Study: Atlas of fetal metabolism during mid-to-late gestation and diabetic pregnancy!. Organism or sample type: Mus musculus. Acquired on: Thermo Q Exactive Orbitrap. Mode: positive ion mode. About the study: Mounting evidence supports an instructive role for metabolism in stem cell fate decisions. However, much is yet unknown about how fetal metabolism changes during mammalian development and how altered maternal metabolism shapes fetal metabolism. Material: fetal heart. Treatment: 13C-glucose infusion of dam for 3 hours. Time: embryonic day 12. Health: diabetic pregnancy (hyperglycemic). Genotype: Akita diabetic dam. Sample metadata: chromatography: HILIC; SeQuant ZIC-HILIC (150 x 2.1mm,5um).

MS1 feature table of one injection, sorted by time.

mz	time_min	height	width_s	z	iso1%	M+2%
262.1438	12.99	5.3e3	142	-	-	-
262.9436	12.99	4.4e3	50	-	-	-
195.9687	12.99	4.1e3	64	-	-	-
163.0755	12.99	3.7e3	100	-	-	-
145.1086	13.04	8.4e3	32	-	-	-
120.1023	13.04	5.3e3	100	-	-	-
193.1437	13.04	3.8e3	46	-	-	-
201.1127	13.11	5.8e3	153	-	-	-
112.0510	13.11	5.0e3	65	-	-	-
118.0731	13.16	4.6e3	159	-	-	-
92.0712	13.16	4.6e3	100	-	-	-
336.9152	13.22	7.6e3	18	-	-	-
286.2013	13.22	3.8e3	65	-	-	-
451.1196	13.29	8.0e3	14	-	-	-
142.0520	13.29	6.5e3	170	-	-	-
171.1732	13.29	4.5e3	40	-	-	-
79.0297	13.29	4.1e3	29	-	-	-
212.1291	13.34	3.9e4	67	-	-	-
119.0860	13.34	4.4e3	79	-	-	-
303.9577	13.46	4.7e3	71	-	-	-
171.0889	13.59	4.4e3	43	-	-	-
161.9989	13.59	3.6e3	36	-	-	-
198.9435	13.64	7.6e3	176	-	-	-
137.0251	13.64	3.5e3	40	-	-	-
212.1763	13.70	2.3e4	57	-	-	-
355.9448	13.70	3.7e3	29	-	-	-
79.0144	13.70	3.6e3	29	-	-	-
171.1207	13.70	3.6e3	43	-	-	-
212.1271	13.76	3.6e4	25	-	-	-
315.1492	13.76	3.5e3	29	-	-	-
157.0287	13.82	1.8e4	367	-	-	-
100.0249	13.89	6.0e3	274	-	-	-
321.9134	13.89	5.1e3	166	-	-	-
277.0950	13.89	5.0e3	114	-	-	-
199.0149	13.89	3.8e3	43	-	-	-
360.9061	13.94	1.2e4	25	-	-	-
325.8966	13.94	8.2e3	25	-	-	-
469.0207	13.94	7.3e3	28	-	-	-
366.9106	13.94	6.4e3	25	-	-	-
344.9286	13.94	5.8e3	18	-	-	-
225.0205	13.94	5.1e3	117	-	-	-
220.1779	13.94	5.0e3	93	-	-	-
379.8996	13.94	4.3e3	36	-	-	-
257.9329	14.00	2.4e5	28	-	-	-
262.8883	14.00	7.6e4	25	-	-	-
274.9594	14.00	7.0e4	32	-	-	-
279.9148	14.00	3.9e4	32	-	-	-
284.8702	14.00	3.7e4	28	-	-	-
212.0650	14.00	1.7e4	25	-	-	-
306.8521	14.00	9.5e3	28	-	-	-
278.8621	14.00	7.0e3	25	-	-	-
320.9277	14.00	6.7e3	99	-	-	-
300.8442	14.00	6.2e3	25	-	-	-
382.8882	14.00	5.0e3	18	-	-	-
473.9765	14.00	4.8e3	21	-	-	-
149.0600	14.00	3.6e3	86	-	-	-
212.1289	14.06	3.7e4	92	-	-	-
275.0911	14.06	1.9e4	176	-	-	-
212.0518	14.06	1.3e4	18	-	-	-
118.1008	14.06	5.0e3	132	-	-	-
253.9670	14.06	4.3e3	49	-	-	-
116.1075	14.06	4.2e3	86	-	-	-
284.9882	14.12	5.8e3	149	-	-	-
195.0653	14.12	4.5e3	121	-	-	-
190.1441	14.12	4.3e3	99	-	-	-
299.2582	14.12	4.2e3	72	-	-	-
268.1039	14.12	4.1e3	86	-	-	-
264.1592	14.12	3.9e3	53	-	-	-
246.2430	14.12	3.7e3	71	-	-	-
337.8991	14.18	1.5e5	25	-	-	-
354.9257	14.18	9.7e4	25	-	-	-
342.8545	14.18	3.7e4	28	-	-	-
359.8811	14.18	3.6e4	25	-	-	-
364.8365	14.18	3.0e4	28	-	-	-
258.1198	14.18	2.1e4	39	-	-	-
400.8966	14.18	1.1e4	21	-	-	-
212.1377	14.18	1.0e4	64	-	-	-
386.8181	14.18	9.0e3	25	-	-	-
212.9859	14.18	6.8e3	149	-	-	-
153.1276	14.18	5.6e3	311	-	-	-
155.9820	14.18	4.9e3	125	-	-	-
195.9686	14.18	3.7e3	32	-	-	-
212.1792	14.23	2.5e4	18	-	-	-
212.0150	14.23	2.1e4	67	-	-	-
416.8732	14.23	8.3e3	21	-	-	-
405.8505	14.23	8.3e3	21	-	-	-
215.1027	14.23	4.5e3	53	-	-	-
257.1528	14.30	2.5e4	145	-	-	-
370.9820	14.30	8.3e3	118	-	-	-
199.9903	14.30	4.2e3	85	-	-	-
104.0827	14.30	4.0e3	39	-	-	-
204.1599	14.30	3.9e3	96	-	-	-
141.0511	14.36	5.7e4	288	-	-	-
137.9805	14.36	5.4e3	138	-	-	-
331.9443	14.36	5.0e3	85	-	-	-
259.9629	14.36	4.1e3	43	-	-	-
79.0144	14.36	4.1e3	46	-	-	-
100.0399	14.36	3.7e3	18	-	-	-
212.0585	14.41	2.2e4	46	-	-	-
212.0647	14.41	1.9e4	25	-	-	-
197.0089	14.41	1.8e4	159	-	-	-
346.9819	14.41	1.2e4	114	-	-	-
354.0240	14.41	3.6e3	32	-	-	-
245.0200	14.41	3.5e3	39	-	-	-
223.9863	14.48	5.8e3	146	-	-	-
453.9030	14.48	5.6e3	64	-	-	-
403.9379	14.48	5.2e3	89	-	-	-
212.0753	14.53	1.1e4	25	-	-	-
247.9829	14.53	7.2e3	124	-	-	-
240.0482	14.53	6.3e3	152	-	-	-
153.9580	14.53	5.8e3	149	-	-	-
275.9783	14.53	4.9e3	82	-	-	-
174.1492	14.53	4.3e3	53	-	-	-
193.0951	14.60	3.3e4	177	-	-	-
198.0012	14.60	2.8e4	146	-	-	-
291.0687	14.60	2.1e4	183	-	-	-
250.9943	14.60	1.6e4	131	-	-	-
239.9643	14.60	1.5e4	149	-	-	-
233.9679	14.60	9.0e3	128	-	-	-
373.9451	14.60	6.9e3	118	-	-	-
260.9975	14.60	6.0e3	138	-	-	-
454.8697	14.60	5.9e3	64	-	-	-
269.0045	14.60	5.8e3	103	-	-	-
257.9675	14.60	5.7e3	107	-	-	-
177.0860	14.60	4.4e3	146	-	-	-
129.0913	14.60	4.4e3	145	-	-	-
311.9450	14.60	4.3e3	75	-	-	-
219.9715	14.60	4.3e3	53	-	-	-
298.2742	14.60	4.2e3	32	-	-	-
256.9760	14.60	4.1e3	86	-	-	-
91.0545	14.60	3.6e3	74	-	-	-
274.9939	14.65	1.6e4	128	-	-	-
351.9374	14.65	1.5e4	103	-	-	-
240.9982	14.65	9.0e3	145	-	-	-
116.0023	14.65	8.9e3	170	-	-	-
277.9576	14.65	6.8e3	117	-	-	-
216.0483	14.65	6.4e3	124	-	-	-
432.8877	14.65	5.5e3	121	-	-	-
294.0255	14.65	5.3e3	103	-	-	-
237.0012	14.65	5.1e3	121	-	-	-
419.9152	14.65	4.3e3	29	-	-	-
167.0472	14.65	4.1e3	21	-	-	-
223.9804	14.65	4.1e3	71	-	-	-
216.1962	14.65	3.7e3	53	-	-	-
375.9255	14.65	3.6e3	22	-	-	-
195.9745	14.71	9.9e3	166	-	-	-
199.9964	14.71	9.5e3	135	-	-	-
143.0487	14.71	8.8e3	197	-	-	-
417.8657	14.71	8.5e3	25	-	-	-
439.8484	14.71	7.3e3	21	-	-	-
256.9836	14.71	4.7e3	85	-	-	-
203.9938	14.71	3.9e3	42	-	-	-
158.1654	14.77	1.8e5	56	1	10	-
197.0171	14.77	4.2e4	138	-	-	-
434.8921	14.77	2.0e4	28	-	-	-
274.0571	14.77	1.6e4	180	-	-	-
251.9782	14.77	1.3e4	135	-	-	-
212.1252	14.77	1.2e4	28	-	-	-
140.0214	14.77	8.3e3	285	-	-	-
123.0075	14.77	6.0e3	176	-	-	-
142.9389	14.77	4.9e3	159	-	-	-
144.0431	14.77	4.0e3	78	-	-	-
225.1960	14.77	3.6e3	42	-	-	-
290.0347	14.83	1.8e4	169	-	-	-
304.9370	14.83	1.3e4	138	-	-	-
174.0012	14.83	1.3e4	135	-	-	-
375.9379	14.83	1.2e4	166	-	-	-
173.0172	14.83	9.5e3	121	-	-	-
378.9006	14.83	9.4e3	113	-	-	-
300.9231	14.83	7.3e3	88	-	-	-
377.9259	14.83	4.6e3	46	-	-	-
400.8862	14.83	4.5e3	39	-	-	-
116.0823	14.89	3.6e4	35	-	-	-
239.9325	14.89	1.8e4	166	-	-	-
212.0544	14.89	1.3e4	95	-	-	-
156.9908	14.89	6.8e3	125	-	-	-
124.0042	14.89	6.5e3	170	-	-	-
242.9075	14.89	6.4e3	138	-	-	-
452.8812	14.89	4.6e3	53	-	-	-
177.9766	14.89	4.3e3	38	-	-	-
273.9601	14.95	2.9e4	110	-	-	-
96.9579	14.95	2.3e4	173	-	-	-
223.9546	14.95	1.8e4	173	-	-	-
274.9441	14.95	1.3e4	106	-	-	-
212.1210	14.95	5.5e3	43	-	-	-
164.0919	14.95	5.0e3	180	-	-	-
305.9355	14.95	4.0e3	31	-	-	-
137.9840	15.01	6.5e4	187	-	-	-
122.0067	15.01	4.7e4	201	-	-	-
209.0691	15.01	2.3e4	81	-	-	-
297.9606	15.01	2.2e4	194	-	-	-
374.9034	15.01	1.5e4	81	-	-	-
418.8932	15.01	1.2e4	74	-	-	-
356.0061	15.01	1.0e4	110	-	-	-
212.1354	15.01	8.6e3	49	-	-	-
179.0107	15.01	7.1e3	167	-	-	-
136.9465	15.01	6.9e3	152	-	-	-
340.0291	15.01	6.7e3	153	-	-	-
299.2582	15.01	4.1e3	52	-	-	-
376.8912	15.01	3.8e3	35	-	-	-
